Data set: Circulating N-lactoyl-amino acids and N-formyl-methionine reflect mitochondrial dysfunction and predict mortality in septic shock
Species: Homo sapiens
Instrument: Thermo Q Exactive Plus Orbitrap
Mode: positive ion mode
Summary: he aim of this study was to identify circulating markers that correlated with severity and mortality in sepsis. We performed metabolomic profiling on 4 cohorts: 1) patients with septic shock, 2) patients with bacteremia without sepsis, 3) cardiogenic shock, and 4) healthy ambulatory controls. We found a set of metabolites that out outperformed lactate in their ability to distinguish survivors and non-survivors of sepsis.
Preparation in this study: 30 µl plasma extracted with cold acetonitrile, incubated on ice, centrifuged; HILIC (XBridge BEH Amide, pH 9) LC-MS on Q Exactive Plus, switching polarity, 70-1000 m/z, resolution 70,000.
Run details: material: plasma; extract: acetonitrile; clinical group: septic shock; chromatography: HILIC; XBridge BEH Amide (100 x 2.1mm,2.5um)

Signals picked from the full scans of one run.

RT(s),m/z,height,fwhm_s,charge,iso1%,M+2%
396,407.214,1.5e5,5,-,-,-
396,302.135,1.4e5,6,-,-,-
396,214.032,1.2e5,8,-,-,-
396,336.140,9.8e4,5,-,-,-
398,262.104,1.2e5,6,-,-,-
399,351.159,8.6e5,8,-,-,-
399,88.039,5.8e5,5,-,-,-
399,101.071,3.3e5,26,-,-,-
399,158.092,1.8e5,10,-,-,-
400,159.076,1.3e6,9,-,-,-
400,86.060,8.7e5,5,-,-,-
400,145.097,1.6e5,9,-,-,-
400,236.090,1.6e5,12,-,-,-
400,124.037,1.5e5,14,-,-,-
401,114.055,1.4e6,7,-,-,-
401,290.378,8.0e5,8,-,-,-
401,73.399,4.4e5,5,-,-,-
401,638.101,4.0e5,6,-,-,-
401,74.060,3.2e5,10,-,-,-
401,101.047,2.3e5,7,-,-,-
402,186.539,1.6e6,5,-,-,-
402,953.173,1.5e6,6,1,36,-
402,73.273,1.1e6,8,-,-,-
402,166.026,9.0e5,3,-,-,-
402,290.384,7.3e5,10,-,-,-
402,295.852,6.9e5,8,-,-,-
402,146.044,4.9e5,8,-,-,-
402,292.761,4.2e5,7,-,-,-
402,73.524,3.2e5,7,-,-,-
403,496.566,8.4e5,3,-,-,-
403,627.128,6.6e5,5,-,-,-
403,371.075,6.6e5,8,-,-,-
403,991.121,5.8e5,3,-,-,-
403,175.031,5.6e5,7,-,-,-
403,287.055,5.1e5,6,-,-,-
403,665.075,4.5e5,5,-,-,-
403,73.452,4.5e5,3,-,-,-
403,77.800,2.9e5,5,-,-,-
403,176.055,2.3e5,7,-,-,-
404,429.012,7.9e5,7,-,-,-
404,307.114,5.8e5,6,-,-,-
404,203.139,2.8e5,10,-,-,-
404,85.076,1.5e5,12,-,-,-
406,83.060,4.0e5,19,-,-,-
406,350.119,3.6e5,3,-,-,-
407,645.118,5.9e5,17,-,-,-
407,75.947,2.9e5,8,-,-,-
407,78.768,2.4e5,25,-,-,-
407,395.184,1.7e5,5,-,-,-
407,277.140,1.4e5,7,-,-,-
408,332.057,1.6e6,24,-,-,-
408,349.017,6.0e5,32,-,-,-
408,337.124,1.8e5,3,-,-,-
409,629.153,3.6e5,16,-,-,-
409,266.160,3.2e5,6,-,-,-
409,268.103,2.9e5,6,-,-,-
409,351.013,2.4e5,21,-,-,-
409,230.121,1.9e5,12,-,-,-
409,192.050,1.8e5,13,-,-,-
409,300.572,1.3e5,8,-,-,-
409,276.119,1.2e5,11,-,-,-
410,315.271,1.7e5,11,-,-,-
410,72.081,1.1e5,130,-,-,-
410,250.111,1.0e5,24,-,-,-
413,131.082,1.3e6,6,-,-,-
413,451.167,6.9e5,5,1,14,-
413,122.081,5.6e5,9,-,-,-
413,451.204,1.9e5,9,-,-,-
413,132.077,1.8e5,48,-,-,-
414,116.071,1.0e6,5,-,-,-
414,315.095,7.8e5,18,-,-,-
414,129.102,5.5e5,4,1,16,-
414,473.149,4.5e5,6,-,-,-
414,241.070,4.2e5,25,2,24,-
414,317.056,4.0e5,88,-,-,-
414,124.087,2.9e5,16,-,-,-
414,344.014,1.8e5,24,-,-,-
414,315.115,1.4e5,14,-,-,-
414,159.113,1.3e5,15,-,-,-
414,302.020,1.3e5,21,-,-,-
414,256.300,1.2e5,186,-,-,-
414,408.180,9.7e4,17,-,-,-
415,394.146,4.6e5,5,-,-,-
415,75.055,4.2e5,13,-,-,-
415,416.128,1.5e5,4,-,-,-
415,363.115,1.1e5,7,-,-,-
415,419.177,1.1e5,14,-,-,-
416,129.102,1.2e6,6,1,7,-
416,88.076,4.3e5,14,-,-,-
416,188.176,1.5e5,90,-,-,-
416,337.171,1.5e5,5,-,-,-
416,667.100,1.2e5,15,-,-,-
416,137.071,1.1e5,60,-,-,-
416,192.106,9.9e4,39,-,-,-
417,337.062,6.8e5,26,1,13,-
417,104.071,3.6e5,16,-,-,-
417,337.142,2.7e5,23,-,-,-
417,301.170,9.8e4,8,-,-,-
419,295.150,1.9e5,8,-,-,-
420,466.171,1.5e6,6,1,24,4
